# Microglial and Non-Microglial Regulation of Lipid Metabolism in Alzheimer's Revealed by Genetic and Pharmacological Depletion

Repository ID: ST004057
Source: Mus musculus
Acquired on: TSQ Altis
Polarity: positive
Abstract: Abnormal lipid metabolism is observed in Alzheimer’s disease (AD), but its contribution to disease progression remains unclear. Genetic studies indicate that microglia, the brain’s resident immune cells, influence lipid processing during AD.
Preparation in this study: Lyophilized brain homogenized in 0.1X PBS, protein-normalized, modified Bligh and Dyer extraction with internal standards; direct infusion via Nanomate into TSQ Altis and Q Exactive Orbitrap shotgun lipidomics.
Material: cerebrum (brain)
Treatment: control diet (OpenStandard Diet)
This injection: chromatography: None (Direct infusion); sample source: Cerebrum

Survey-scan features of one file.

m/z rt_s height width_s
962.1 341 2.0e5 47
869.2 341 2.0e5 10
940.4 341 3.2e5 5
938.7 341 3.1e5 15
653.0 341 2.3e5 8
942.8 341 2.2e5 39
853.6 342 5.3e5 6
915.9 342 4.7e5 29
699.5 342 3.6e5 12
929.5 343 4.3e5 6
691.7 343 2.7e5 6
887.3 343 2.5e5 11
996.6 343 2.2e5 43
678.8 343 2.0e5 7
889.4 343 2.0e5 14
917.3 343 1.8e5 10
980.5 343 1.8e5 5
844.7 344 4.0e5 12
968.5 344 2.1e5 24
712.0 344 2.0e5 9
974.1 344 1.9e5 18
967.0 344 1.8e5 18
873.6 345 3.7e5 18
939.1 345 1.9e5 11
721.8 345 1.8e5 12
625.1 345 1.8e5 20
971.6 345 3.3e5 6
673.0 345 3.3e5 6
719.8 345 3.2e5 9
645.1 345 2.4e5 8
828.7 346 3.4e5 18
897.7 346 3.1e5 51
914.6 346 2.7e5 10
826.9 346 2.5e5 23
968.0 346 2.2e5 15
975.7 346 1.8e5 42
698.7 346 1.8e5 6
990.2 346 1.8e5 22
879.8 347 2.4e5 8
912.8 347 2.4e5 29
937.8 347 2.2e5 60
934.8 347 1.9e5 49
637.0 347 1.9e5 9
981.0 347 1.9e5 5
727.6 349 3.5e5 20
732.0 349 2.9e5 15
946.8 349 2.7e5 93
862.9 349 2.6e5 9
651.9 349 2.5e5 6
913.0 349 2.5e5 8
619.5 349 2.4e5 24
956.8 349 2.3e5 8
664.0 349 2.3e5 5
946.4 349 2.0e5 17
970.0 349 1.9e5 6
890.3 349 1.9e5 12
958.8 349 1.8e5 29
685.5 349 3.6e5 15
942.0 349 2.9e5 6
883.8 349 2.4e5 15
905.4 349 2.2e5 27
986.2 349 2.1e5 7
882.8 349 2.1e5 13
930.9 349 2.1e5 38
710.8 350 3.3e5 7
707.2 350 3.2e5 7
718.9 350 2.3e5 7
627.2 350 2.0e5 14
977.6 350 2.0e5 11
964.0 350 1.8e5 24
724.0 351 6.7e5 6
748.6 351 4.2e5 64
677.2 351 3.9e5 6
750.1 351 3.3e5 4
678.4 351 2.9e5 8
676.0 351 2.9e5 5
952.2 351 2.8e5 5
663.5 351 2.1e5 51
952.8 351 2.1e5 7
981.8 351 1.9e5 6
899.7 352 4.1e5 323
677.6 352 3.2e5 13
870.7 352 2.8e5 18
986.8 352 2.4e5 318
641.5 352 2.1e5 9
882.6 352 2.1e5 38
936.1 352 2.0e5 47
997.3 352 2.0e5 11
966.7 352 2.0e5 34
985.9 352 1.8e5 10
860.6 353 2.9e5 313
899.0 353 2.7e5 11
920.9 353 2.2e5 12
908.4 353 2.2e5 11
965.0 353 2.1e5 18
979.6 353 2.0e5 26
923.7 353 2.0e5 8
655.6 353 1.9e5 10
976.8 353 1.9e5 50
749.5 354 9.3e5 5
777.7 354 5.6e5 6
713.6 354 2.8e5 318
826.1 354 2.7e5 7
942.8 354 2.6e5 56
902.8 354 2.5e5 26
932.6 354 2.3e5 25
931.6 354 2.3e5 63
875.9 354 2.2e5 55
982.3 354 2.0e5 10
657.0 354 1.9e5 17
975.3 354 2.1e5 20
908.0 354 2.0e5 12
927.4 354 2.0e5 23
672.9 355 3.1e5 6
721.8 355 2.8e5 5
939.3 355 1.8e5 7
654.5 356 2.6e5 22
673.5 356 2.4e5 8
925.8 356 2.3e5 314
930.2 356 2.1e5 7
869.6 357 2.8e5 14
955.1 357 2.4e5 51
956.5 357 1.9e5 10
998.4 358 2.8e5 40
891.7 358 2.4e5 35
621.0 358 2.1e5 8
619.2 358 2.1e5 14
896.0 358 2.0e5 25
827.5 358 3.1e5 24
933.0 358 2.3e5 5
609.5 358 1.9e5 17
868.6 359 3.3e5 46
995.6 359 2.0e5 31
923.8 359 2.0e5 14
960.8 359 1.9e5 8
829.1 360 2.8e5 7
879.5 360 2.5e5 41
975.9 360 2.1e5 21
920.1 360 2.1e5 22
921.7 360 2.1e5 7
866.1 360 1.8e5 14
908.9 360 1.8e5 17
748.1 361 4.2e5 14
893.1 361 2.8e5 14
907.6 361 2.3e5 28
665.8 361 2.1e5 16
954.1 361 2.0e5 18
970.5 361 1.9e5 10
974.6 361 1.8e5 7
717.6 362 4.3e5 30
929.8 362 3.2e5 42
960.0 362 2.1e5 6
968.4 362 2.1e5 10
640.9 362 2.0e5 16
671.8 362 2.0e5 15
862.1 362 2.0e5 7
964.5 362 1.9e5 43
651.6 362 3.1e5 10
677.6 362 2.3e5 5
891.2 362 2.1e5 12
994.7 362 2.0e5 31
863.9 362 1.9e5 10
948.6 362 1.8e5 31
677.0 363 3.2e5 8
991.6 363 2.4e5 23
962.3 363 1.8e5 6
886.0 364 2.4e5 3
638.7 364 2.1e5 42
918.2 364 1.9e5 10
938.8 364 1.8e5 7
896.4 365 2.3e5 16
637.7 365 2.1e5 68
980.1 365 2.1e5 11
977.9 365 2.1e5 11
887.6 366 3.6e5 7
957.6 366 3.3e5 5
940.0 366 2.8e5 7
621.4 366 2.3e5 26
950.7 366 2.1e5 10
985.5 366 2.1e5 14
851.3 366 2.0e5 10
678.0 366 2.0e5 16
719.6 366 3.5e5 21
936.5 366 2.9e5 31
859.7 366 2.6e5 25
970.7 366 2.3e5 47
963.8 366 2.2e5 26
997.9 366 2.0e5 16
909.1 366 1.8e5 34
665.0 367 2.7e5 12
721.1 367 2.6e5 6
637.3 367 2.4e5 54
665.5 367 2.3e5 30
892.6 367 2.3e5 14
880.7 368 3.2e5 6
955.8 368 2.4e5 49
703.8 368 2.3e5 13
644.5 368 1.9e5 61
748.9 369 3.4e5 11
929.4 369 2.2e5 14
